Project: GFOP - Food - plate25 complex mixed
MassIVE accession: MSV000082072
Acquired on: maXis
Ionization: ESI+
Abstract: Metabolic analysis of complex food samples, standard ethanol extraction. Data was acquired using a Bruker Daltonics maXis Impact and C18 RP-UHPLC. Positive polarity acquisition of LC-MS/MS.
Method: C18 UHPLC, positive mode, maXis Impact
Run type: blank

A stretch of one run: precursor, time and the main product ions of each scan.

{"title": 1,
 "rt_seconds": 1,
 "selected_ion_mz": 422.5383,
 "ms2": [[393.969, 30.0], [167.021, 28.1], [149.012, 56.2], [131.000, 100.0]]}

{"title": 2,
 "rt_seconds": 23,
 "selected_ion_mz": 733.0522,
 "ms2": [[645.018, 8.6], [644.007, 46.4], [622.030, 100.0], [602.021, 11.7], [377.018, 36.7], [167.021, 7.4], [149.011, 7.7], [131.001, 34.6], [115.035, 23.6]]}

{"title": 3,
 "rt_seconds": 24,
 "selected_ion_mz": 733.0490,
 "ms2": [[644.011, 72.9], [623.038, 18.4], [622.026, 100.0], [602.021, 12.2], [377.017, 33.1], [167.024, 14.9], [149.009, 37.4], [130.998, 41.0], [115.035, 24.0]]}

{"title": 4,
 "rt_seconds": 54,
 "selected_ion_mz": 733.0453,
 "ms2": [[645.021, 9.7], [644.009, 87.1], [623.040, 15.4], [622.030, 100.0], [602.018, 13.5], [397.041, 12.0], [377.015, 33.8], [149.011, 23.6], [131.000, 27.8], [115.034, 18.4]]}

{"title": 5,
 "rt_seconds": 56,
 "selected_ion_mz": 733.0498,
 "ms2": [[645.020, 9.7], [644.009, 100.0], [623.034, 12.7], [622.031, 73.8], [602.018, 16.1], [377.015, 43.6], [149.010, 41.9], [131.000, 42.3]]}

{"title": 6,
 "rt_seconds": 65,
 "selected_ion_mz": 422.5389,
 "ms2": [[331.956, 23.0], [329.966, 22.4], [167.022, 29.5], [149.011, 87.0], [131.001, 100.0]]}

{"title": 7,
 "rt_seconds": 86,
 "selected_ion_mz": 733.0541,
 "ms2": [[645.019, 12.6], [644.010, 64.3], [623.023, 15.8], [622.029, 100.0], [602.018, 11.0], [386.025, 11.9], [377.018, 34.4], [149.011, 34.8], [131.001, 35.5], [115.034, 9.7]]}

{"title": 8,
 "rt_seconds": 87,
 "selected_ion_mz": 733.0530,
 "ms2": [[644.011, 100.0], [623.030, 24.9], [622.031, 94.8], [602.019, 10.9], [377.014, 26.6], [376.746, 9.6], [167.023, 15.4], [149.014, 14.2], [131.001, 22.3], [115.034, 11.2]]}

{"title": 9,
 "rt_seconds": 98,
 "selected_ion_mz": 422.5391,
 "ms2": [[393.969, 26.6], [167.022, 33.9], [149.011, 75.0], [131.000, 100.0]]}

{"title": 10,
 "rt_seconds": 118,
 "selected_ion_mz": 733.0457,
 "ms2": [[645.006, 10.9], [644.014, 94.1], [623.033, 21.5], [622.032, 100.0], [602.025, 12.0], [540.012, 8.7], [386.016, 8.4], [377.012, 48.1], [167.021, 12.6], [149.008, 31.3], [131.001, 24.7]]}

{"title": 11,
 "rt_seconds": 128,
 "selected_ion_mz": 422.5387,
 "ms2": [[393.969, 16.9], [167.021, 18.4], [149.011, 46.4], [131.001, 100.0]]}

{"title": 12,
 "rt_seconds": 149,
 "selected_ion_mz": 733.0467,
 "ms2": [[645.015, 11.3], [644.010, 57.9], [623.035, 11.2], [622.031, 100.0], [602.018, 12.6], [377.015, 25.0], [149.008, 18.3], [131.000, 27.6], [115.034, 10.8]]}

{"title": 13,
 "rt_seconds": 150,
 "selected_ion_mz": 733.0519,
 "ms2": [[645.020, 9.4], [644.011, 66.9], [623.021, 26.5], [622.027, 100.0], [602.029, 11.6], [386.022, 11.6], [377.015, 34.6], [167.020, 19.3], [149.010, 41.1], [131.000, 43.7], [115.037, 12.7]]}

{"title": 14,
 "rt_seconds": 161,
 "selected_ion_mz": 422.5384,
 "ms2": [[317.493, 23.3], [167.023, 29.3], [149.009, 100.0], [130.999, 86.8]]}

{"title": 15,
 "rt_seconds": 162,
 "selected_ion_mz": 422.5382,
 "ms2": [[317.502, 29.8], [307.490, 25.3], [167.020, 50.8], [149.010, 70.2], [131.001, 100.0]]}

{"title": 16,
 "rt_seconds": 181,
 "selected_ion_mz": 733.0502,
 "ms2": [[645.010, 15.6], [644.012, 71.6], [641.003, 10.8], [623.034, 13.7], [622.027, 100.0], [602.025, 16.0], [386.022, 10.6], [377.017, 36.6], [167.025, 10.5], [149.012, 26.2], [130.999, 34.9], [115.035, 10.3]]}

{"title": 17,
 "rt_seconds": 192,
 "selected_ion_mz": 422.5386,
 "ms2": [[167.021, 24.2], [149.013, 56.5], [131.000, 100.0], [98.974, 23.4]]}

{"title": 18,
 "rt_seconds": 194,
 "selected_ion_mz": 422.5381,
 "ms2": [[167.021, 44.8], [149.010, 74.3], [131.001, 100.0], [112.991, 35.0]]}

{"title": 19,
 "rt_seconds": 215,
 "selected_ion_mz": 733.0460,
 "ms2": [[645.017, 9.4], [644.010, 79.4], [623.033, 15.1], [622.031, 100.0], [602.029, 17.6], [386.026, 9.7], [377.017, 30.2], [167.021, 12.5], [149.011, 19.8], [131.000, 36.8]]}

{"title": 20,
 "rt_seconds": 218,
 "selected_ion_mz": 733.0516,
 "ms2": [[644.012, 52.3], [623.050, 8.1], [622.030, 100.0], [602.021, 18.2], [386.029, 8.1], [377.015, 37.8], [167.024, 14.7], [149.011, 26.0], [131.000, 25.5]]}

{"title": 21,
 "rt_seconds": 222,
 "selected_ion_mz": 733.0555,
 "ms2": [[644.012, 68.8], [641.002, 10.2], [623.036, 15.4], [622.029, 100.0], [602.019, 12.6], [386.011, 8.6], [377.018, 44.7], [167.019, 9.6], [149.011, 23.6], [131.000, 22.2]]}

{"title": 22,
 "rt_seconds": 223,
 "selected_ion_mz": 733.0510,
 "ms2": [[697.982, 6.5], [645.024, 7.1], [644.010, 41.5], [623.027, 18.7], [622.027, 100.0], [602.019, 9.6], [386.018, 8.2], [377.016, 48.5], [167.020, 14.7], [149.010, 29.3], [131.000, 38.7]]}

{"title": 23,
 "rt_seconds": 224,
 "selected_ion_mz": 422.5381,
 "ms2": [[415.970, 16.5], [351.961, 12.6], [149.012, 63.4], [131.001, 100.0], [98.974, 13.7]]}

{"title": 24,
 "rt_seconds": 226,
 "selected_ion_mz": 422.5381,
 "ms2": [[167.021, 24.4], [149.010, 100.0], [131.001, 76.4], [112.992, 23.6]]}

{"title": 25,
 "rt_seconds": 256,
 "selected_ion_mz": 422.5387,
 "ms2": [[413.979, 17.5], [393.976, 16.7], [149.011, 100.0], [131.001, 90.7], [112.991, 21.4]]}

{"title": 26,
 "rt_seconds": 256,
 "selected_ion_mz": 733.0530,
 "ms2": [[644.011, 50.0], [623.025, 15.0], [622.030, 100.0], [602.026, 10.6], [397.020, 9.9], [377.017, 27.6], [167.021, 12.1], [149.010, 17.4], [131.001, 44.1]]}

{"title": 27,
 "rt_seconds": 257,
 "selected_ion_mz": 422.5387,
 "ms2": [[415.970, 20.6], [413.968, 11.3], [167.021, 17.0], [149.010, 50.2], [131.001, 100.0]]}

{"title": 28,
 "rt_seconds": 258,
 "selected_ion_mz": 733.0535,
 "ms2": [[645.011, 12.3], [644.012, 69.0], [623.032, 8.9], [622.028, 100.0], [603.032, 9.7], [602.021, 20.6], [386.019, 15.6], [377.013, 47.0], [167.019, 10.5], [149.011, 28.9], [130.999, 38.1]]}

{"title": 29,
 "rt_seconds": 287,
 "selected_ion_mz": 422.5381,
 "ms2": [[415.981, 15.6], [167.020, 34.5], [149.012, 89.0], [131.000, 100.0], [112.991, 13.1], [98.976, 18.8]]}

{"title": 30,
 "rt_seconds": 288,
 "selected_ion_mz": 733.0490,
 "ms2": [[644.008, 88.0], [623.038, 20.0], [622.029, 100.0], [602.025, 16.6], [386.021, 27.2], [377.017, 52.5], [149.012, 53.2], [130.998, 34.2]]}

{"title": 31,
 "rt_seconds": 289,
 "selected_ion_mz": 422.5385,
 "ms2": [[393.970, 16.7], [167.024, 25.1], [149.009, 100.0], [131.000, 79.2], [112.989, 25.0]]}

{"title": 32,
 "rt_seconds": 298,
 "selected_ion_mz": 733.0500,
 "ms2": [[645.009, 12.7], [644.007, 100.0], [622.028, 64.0], [377.014, 29.0], [167.018, 11.7], [149.010, 21.0], [130.999, 35.4]]}

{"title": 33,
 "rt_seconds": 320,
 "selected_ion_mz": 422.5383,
 "ms2": [[413.977, 10.7], [393.975, 16.5], [167.023, 24.8], [149.011, 69.7], [131.001, 100.0], [112.990, 18.9], [100.991, 18.1], [98.977, 10.9]]}

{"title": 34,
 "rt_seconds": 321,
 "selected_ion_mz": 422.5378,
 "ms2": [[415.967, 12.1], [393.969, 9.1], [331.949, 13.7], [167.023, 16.7], [149.010, 74.5], [130.999, 100.0], [58.962, 9.5]]}

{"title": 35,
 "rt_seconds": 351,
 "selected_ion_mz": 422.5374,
 "ms2": [[309.955, 10.8], [167.021, 22.0], [149.011, 53.5], [131.001, 100.0], [112.990, 12.4], [98.975, 12.8]]}

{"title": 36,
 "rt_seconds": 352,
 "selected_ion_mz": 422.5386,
 "ms2": [[393.968, 18.1], [167.020, 40.3], [149.010, 95.0], [131.002, 100.0]]}

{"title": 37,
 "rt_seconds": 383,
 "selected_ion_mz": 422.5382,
 "ms2": [[413.976, 20.5], [167.023, 21.0], [149.012, 100.0], [131.000, 72.3], [112.990, 20.5]]}

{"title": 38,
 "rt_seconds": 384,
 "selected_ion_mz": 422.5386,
 "ms2": [[393.967, 16.8], [167.019, 60.2], [149.010, 63.8], [131.001, 100.0], [116.985, 14.6]]}

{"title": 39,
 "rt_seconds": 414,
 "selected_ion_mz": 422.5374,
 "ms2": [[149.011, 100.0], [131.002, 69.0], [98.976, 20.7]]}

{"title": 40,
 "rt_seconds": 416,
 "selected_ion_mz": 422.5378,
 "ms2": [[167.021, 30.4], [149.011, 100.0], [131.000, 73.2], [112.991, 27.6], [100.988, 28.1]]}

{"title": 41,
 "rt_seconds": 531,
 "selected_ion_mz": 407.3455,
 "ms2": [[265.271, 15.3], [264.267, 76.0], [185.079, 7.4], [184.071, 100.0], [124.996, 15.6], [86.096, 5.4]]}

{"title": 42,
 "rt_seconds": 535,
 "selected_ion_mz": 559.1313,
 "ms2": [[559.130, 100.0], [357.070, 8.6], [301.050, 4.8], [299.061, 4.4], [283.050, 4.0], [227.038, 5.5], [225.056, 5.7], [224.060, 5.5], [223.067, 6.7]]}

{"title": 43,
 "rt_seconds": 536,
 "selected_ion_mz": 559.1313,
 "ms2": [[559.133, 100.0], [358.069, 7.0], [357.068, 11.3], [356.071, 4.4], [355.071, 3.1], [301.058, 7.0], [299.062, 4.4], [286.016, 3.2], [285.012, 2.8], [227.038, 4.1], [225.066, 6.7], [225.039, 5.8], [223.062, 11.4]]}

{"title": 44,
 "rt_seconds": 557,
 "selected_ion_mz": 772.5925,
 "ms2": [[633.573, 3.4], [632.570, 15.6], [631.568, 32.3], [603.534, 2.6], [263.237, 2.5], [195.001, 3.6], [185.074, 4.1], [184.072, 100.0], [124.999, 3.4], [95.085, 2.1]]}

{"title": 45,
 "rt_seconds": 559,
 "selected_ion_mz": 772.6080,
 "ms2": [[772.618, 2.3], [633.572, 3.2], [632.574, 13.2], [631.569, 26.6], [306.275, 2.0], [263.236, 2.1], [194.999, 4.0], [185.075, 7.0], [184.072, 100.0]]}

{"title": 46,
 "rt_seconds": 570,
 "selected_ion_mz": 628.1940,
 "ms2": [[372.100, 8.7], [371.099, 29.4], [359.030, 24.4], [357.070, 24.5], [356.070, 41.4], [355.069, 100.0], [300.060, 15.8], [299.060, 47.4], [297.081, 11.3], [286.012, 8.7], [285.010, 33.7], [281.051, 14.7], [266.995, 10.7], [225.043, 25.1], [224.063, 8.0], [223.063, 53.3], [167.053, 9.0], [149.043, 9.7]]}

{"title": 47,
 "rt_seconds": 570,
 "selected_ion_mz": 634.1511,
 "ms2": [[634.152, 100.0], [374.093, 2.3], [373.099, 2.6], [361.023, 2.4], [358.066, 4.7], [357.068, 7.8], [356.067, 6.8], [355.068, 3.0], [302.059, 3.1], [301.060, 2.9], [300.058, 2.5], [287.008, 2.7], [285.009, 2.4], [227.039, 2.1], [226.061, 2.2], [225.063, 2.9], [225.038, 2.7], [223.062, 3.4]]}

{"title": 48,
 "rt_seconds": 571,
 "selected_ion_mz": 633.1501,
 "ms2": [[633.149, 100.0], [358.067, 4.9], [357.064, 15.5], [356.074, 9.7], [355.072, 9.4], [301.061, 7.8], [300.062, 7.1], [299.064, 7.2], [285.011, 6.3], [225.042, 3.8], [223.061, 5.5]]}

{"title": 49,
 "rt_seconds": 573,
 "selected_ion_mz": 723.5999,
 "ms2": [[723.603, 100.0], [625.522, 0.8], [604.541, 0.8], [310.310, 0.8], [282.283, 0.9], [184.073, 1.1]]}

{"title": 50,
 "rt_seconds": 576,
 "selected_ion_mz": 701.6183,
 "ms2": [[666.600, 11.7], [665.600, 24.4], [665.557, 4.7], [605.543, 4.7], [604.543, 12.1], [603.537, 26.6], [602.522, 6.5], [601.523, 6.9], [601.492, 4.7], [600.510, 5.1], [402.358, 9.8], [401.352, 37.4], [385.328, 24.6], [384.325, 100.0], [355.300, 5.9], [184.072, 99.2], [131.082, 5.0], [97.101, 5.7]]}

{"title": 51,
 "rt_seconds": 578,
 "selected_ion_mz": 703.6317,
 "ms2": [[703.633, 100.0], [665.602, 4.0], [605.543, 1.4], [604.544, 1.4], [603.535, 7.6], [402.355, 1.6], [401.352, 6.1], [385.325, 3.1], [384.324, 11.5], [355.298, 1.4], [341.304, 1.7], [185.073, 1.3], [184.073, 25.9]]}

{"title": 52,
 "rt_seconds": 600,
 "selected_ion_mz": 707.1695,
 "ms2": [[707.169, 100.0], [431.082, 3.8], [429.085, 2.5], [373.101, 3.8], [361.025, 4.9], [359.026, 3.4], [358.065, 3.5], [357.068, 12.3], [356.071, 5.1], [355.069, 6.9], [301.059, 4.7], [300.062, 4.8], [299.062, 4.3], [287.007, 3.4], [285.007, 4.1], [225.057, 2.9], [223.061, 6.3], [184.074, 4.2]]}

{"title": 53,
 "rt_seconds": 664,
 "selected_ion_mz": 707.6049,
 "ms2": [[707.608, 100.0], [705.585, 7.8], [705.529, 2.8]]}

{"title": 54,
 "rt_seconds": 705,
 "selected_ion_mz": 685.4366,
 "ms2": [[685.587, 0.6], [685.437, 100.0]]}

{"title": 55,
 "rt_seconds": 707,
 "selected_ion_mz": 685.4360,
 "ms2": [[685.436, 100.0]]}

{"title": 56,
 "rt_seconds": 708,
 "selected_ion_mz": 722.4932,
 "ms2": [[686.440, 25.7], [685.437, 100.0], [664.457, 4.7], [663.453, 9.5], [608.396, 5.4], [607.391, 14.8], [552.332, 5.0], [551.329, 13.4], [496.267, 3.3], [495.265, 10.0]]}

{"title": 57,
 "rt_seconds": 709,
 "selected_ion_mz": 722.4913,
 "ms2": [[686.438, 27.3], [685.436, 100.0], [664.460, 3.7], [663.451, 8.0], [608.396, 4.7], [607.390, 10.2], [552.332, 5.4], [551.329, 12.2], [496.267, 2.6], [495.267, 9.0]]}

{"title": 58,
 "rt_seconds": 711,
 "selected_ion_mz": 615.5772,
 "ms2": [[615.580, 100.0]]}

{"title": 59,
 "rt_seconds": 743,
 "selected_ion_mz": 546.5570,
 "ms2": [[546.559, 100.0]]}

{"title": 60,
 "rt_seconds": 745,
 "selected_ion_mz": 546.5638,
 "ms2": [[546.564, 100.0], [545.402, 13.1]]}

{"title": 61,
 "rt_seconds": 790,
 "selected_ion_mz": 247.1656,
 "ms2": [[189.114, 3.2], [165.114, 10.7], [149.087, 2.1], [148.085, 25.8], [125.087, 6.3], [124.086, 100.0], [107.060, 8.7]]}
